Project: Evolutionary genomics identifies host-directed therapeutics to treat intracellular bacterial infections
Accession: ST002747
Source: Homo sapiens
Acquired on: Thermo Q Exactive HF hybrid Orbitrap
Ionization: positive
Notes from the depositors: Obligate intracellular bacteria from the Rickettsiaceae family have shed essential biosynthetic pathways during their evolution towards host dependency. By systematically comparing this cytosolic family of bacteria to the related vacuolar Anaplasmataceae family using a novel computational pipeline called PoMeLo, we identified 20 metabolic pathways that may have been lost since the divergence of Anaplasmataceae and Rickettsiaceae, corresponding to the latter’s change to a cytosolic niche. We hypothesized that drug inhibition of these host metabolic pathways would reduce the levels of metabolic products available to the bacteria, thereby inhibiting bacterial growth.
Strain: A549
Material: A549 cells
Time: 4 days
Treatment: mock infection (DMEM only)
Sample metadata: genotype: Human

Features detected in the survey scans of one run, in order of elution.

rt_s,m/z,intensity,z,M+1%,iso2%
356,342.238,3.3e5,1,26,-
357,275.160,1.3e6,1,14,-
357,89.071,5.2e5,-,-,-
357,214.099,3.7e5,-,-,-
358,214.102,3.8e5,-,-,-
358,246.145,7.5e5,1,13,-
358,272.160,6.9e5,1,13,-
358,433.211,5.5e5,1,17,-
359,89.071,1.6e6,-,-,-
359,598.296,2.4e5,2,54,-
359,235.119,3.4e5,-,-,-
360,60.064,6.9e5,-,-,-
360,100.076,2.0e6,-,-,-
361,89.071,2.6e6,1,4,-
361,61.040,8.1e5,-,-,-
362,102.128,1.6e6,-,-,-
362,318.181,1.1e6,1,19,-
362,276.155,3.5e5,-,-,-
362,331.197,3.4e5,1,13,-
362,134.081,2.8e5,-,-,-
362,61.040,9.0e5,-,-,-
362,88.076,8.4e5,-,-,-
362,489.364,2.4e5,1,38,-
362,246.183,2.3e5,-,-,-
362,89.071,1.9e6,-,-,-
362,267.168,2.6e5,-,-,-
363,205.118,1.3e6,1,8,-
363,145.069,3.3e5,-,-,-
363,61.296,2.3e5,-,-,-
363,100.076,2.1e6,-,-,-
363,84.044,6.7e5,-,-,-
363,444.245,5.0e5,1,23,-
363,60.058,3.4e5,-,-,-
363,61.295,3.3e5,-,-,-
364,314.091,7.1e5,-,-,-
364,122.081,2.8e5,-,-,-
364,303.166,2.4e5,-,-,-
366,235.129,3.0e5,-,-,-
366,77.039,2.5e5,-,-,-
367,274.176,6.9e5,1,15,-
367,60.058,3.1e5,-,-,-
367,246.145,7.8e5,-,-,-
367,172.956,5.0e5,-,-,-
367,265.154,1.7e6,1,14,-
367,150.112,2.5e5,-,-,-
368,260.160,8.0e5,1,10,-
368,196.180,2.4e5,-,-,-
368,104.107,1.4e6,-,-,-
368,60.064,1.0e6,-,-,-
368,116.071,5.7e5,-,-,-
369,83.060,1.1e6,-,-,-
369,61.040,9.3e5,-,-,-
369,147.076,5.6e5,-,-,-
369,377.145,2.6e5,-,-,-
369,442.219,2.6e5,-,-,-
369,441.332,3.5e5,-,-,-
370,358.172,1.7e6,1,18,-
370,221.170,1.4e6,2,22,-
370,313.125,1.1e6,-,-,-
370,302.196,2.5e5,-,-,-
370,246.127,1.5e6,1,18,-
370,137.040,1.4e6,-,-,-
370,107.070,2.6e5,-,-,-
370,137.079,2.0e6,-,-,-
370,130.159,7.1e5,-,-,-
370,137.523,6.1e5,-,-,-
370,136.620,5.6e5,-,-,-
370,137.091,3.6e5,-,-,-
371,137.084,9.6e5,-,-,-
371,547.251,7.1e5,1,30,-
372,94.065,2.6e6,-,-,-
372,318.181,1.5e6,1,26,-
372,443.249,8.7e5,-,-,-
372,369.012,4.5e5,-,-,-
372,106.029,4.2e5,-,-,-
372,141.087,3.6e5,-,-,-
372,149.023,3.2e5,-,-,-
372,78.034,2.6e5,-,-,-
373,93.057,1.3e6,-,-,-
373,93.074,9.1e5,-,-,-
373,92.050,3.9e5,-,-,-
373,135.101,3.4e5,-,-,-
373,133.076,3.1e5,-,-,-
373,243.183,1.7e6,2,27,-
373,313.143,9.5e5,-,-,-
373,317.182,3.6e5,-,-,-
373,441.331,3.2e5,-,-,-
374,120.102,6.1e5,-,-,-
374,116.082,3.6e5,-,-,-
374,138.077,1.7e6,-,-,-
374,136.621,4.6e5,-,-,-
374,199.157,1.4e6,2,26,-
375,400.010,3.3e5,-,-,-
375,216.095,3.3e5,-,-,-
376,233.112,3.5e5,-,-,-
376,179.118,1.0e6,-,-,-
376,61.053,9.8e5,-,-,-
376,258.145,2.6e5,-,-,-
376,214.101,4.0e5,-,-,-
377,76.076,2.5e6,-,-,-
